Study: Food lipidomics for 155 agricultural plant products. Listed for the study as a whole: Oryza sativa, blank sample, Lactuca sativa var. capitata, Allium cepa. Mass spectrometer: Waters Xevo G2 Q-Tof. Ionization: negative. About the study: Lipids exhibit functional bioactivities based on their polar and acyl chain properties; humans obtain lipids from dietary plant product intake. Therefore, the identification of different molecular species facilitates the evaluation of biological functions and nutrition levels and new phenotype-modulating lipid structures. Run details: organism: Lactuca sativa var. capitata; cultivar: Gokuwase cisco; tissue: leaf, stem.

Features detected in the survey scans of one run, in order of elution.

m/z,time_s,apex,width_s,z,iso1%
941.757,436,1.5e2,3,-,-
142.884,436,2.1e2,4,-,-
673.623,436,1.6e2,2,-,-
134.035,437,2.9e2,2,-,-
127.052,438,2.4e2,4,-,-
320.719,438,3.2e2,3,-,-
534.529,438,5.7e2,1,-,-
938.540,438,2.7e2,2,-,-
1446.981,438,1.8e2,2,-,-
137.010,438,1.6e2,3,-,-
142.879,439,2.0e2,2,-,-
124.051,439,1.9e2,3,-,-
870.615,439,3.6e2,4,-,-
938.522,439,3.6e2,1,-,-
1443.927,439,3.5e2,3,1,61
197.810,439,4.5e2,2,-,-
696.472,439,4.4e2,4,-,-
1423.953,439,1.8e2,2,-,-
219.846,440,6.0e2,1,-,-
508.525,440,4.5e2,2,-,-
106.037,440,1.5e2,3,-,-
533.528,440,5.4e2,2,-,-
138.018,440,1.7e2,2,-,-
1445.933,441,2.6e2,2,-,-
939.528,441,2.3e2,1,-,-
1065.868,441,2.6e2,2,-,-
952.519,441,1.5e2,3,-,-
195.811,441,4.7e2,4,-,-
1424.937,441,2.6e2,1,-,-
845.705,441,2.4e2,2,-,-
110.044,441,2.4e2,1,-,-
691.430,441,1.4e2,1,-,-
938.552,442,4.6e2,3,-,-
562.527,442,4.5e2,4,-,-
1446.939,442,4.4e2,1,-,-
694.461,442,3.2e2,2,-,-
634.631,442,2.0e2,1,-,-
1449.974,442,2.5e2,5,-,-
672.482,442,3.1e2,2,-,-
142.881,442,2.4e2,1,-,-
1444.936,442,1.6e2,1,-,-
939.525,443,2.0e2,2,-,-
109.042,443,6.4e2,9,-,-
696.478,443,3.5e2,1,-,-
146.878,443,1.6e2,3,-,-
633.622,443,3.2e2,2,-,-
199.809,444,2.6e2,1,-,-
931.728,444,2.4e2,3,-,-
1114.852,444,2.0e2,2,-,-
952.512,444,2.3e2,2,-,-
791.419,444,2.7e2,3,-,-
938.537,444,2.5e2,2,-,-
951.523,444,2.3e2,2,-,-
1447.961,445,3.6e2,4,-,-
669.459,445,2.8e2,2,-,-
942.737,445,2.1e2,4,-,-
197.810,445,6.2e2,4,-,-
937.533,445,4.9e2,7,-,-
142.884,445,2.6e2,3,-,-
320.717,445,2.4e2,2,-,-
136.048,445,2.3e2,1,-,-
507.523,445,2.3e2,2,-,-
1114.873,445,1.6e2,2,-,-
694.455,445,3.9e2,5,-,-
941.745,446,3.7e2,3,-,-
182.837,446,1.5e2,4,-,-
710.639,446,4.5e2,3,-,-
562.536,446,3.4e2,2,-,-
124.053,446,2.1e2,2,-,-
699.493,446,1.8e2,3,-,-
952.531,446,1.7e2,2,-,-
1423.960,446,1.6e2,3,1,89
137.011,446,1.5e2,1,-,-
945.740,447,2.0e2,1,-,-
120.057,447,1.6e2,2,-,-
201.802,447,1.5e2,2,-,-
696.481,447,3.3e2,4,-,-
957.761,447,2.1e2,2,-,-
197.807,447,5.2e2,2,-,-
106.041,447,2.3e2,7,-,-
137.038,447,1.8e2,3,-,-
769.446,447,1.5e2,3,-,-
791.413,448,2.1e2,3,-,-
939.522,448,1.9e2,3,-,-
711.631,448,1.8e2,2,-,-
669.454,448,6.1e2,2,-,-
972.740,448,2.6e2,2,-,-
1445.952,448,3.7e2,3,-,-
219.849,448,1.7e2,2,-,-
216.907,448,1.5e2,2,-,-
951.518,448,2.5e2,2,-,-
109.045,449,6.4e2,2,-,-
629.590,449,2.6e2,3,-,-
1422.948,449,1.9e2,2,-,-
199.805,449,5.3e2,3,-,-
697.481,449,4.6e2,2,-,-
670.455,449,3.5e2,1,-,-
1448.962,449,2.8e2,1,-,-
1443.927,449,2.4e2,2,-,-
946.733,449,2.0e2,2,-,-
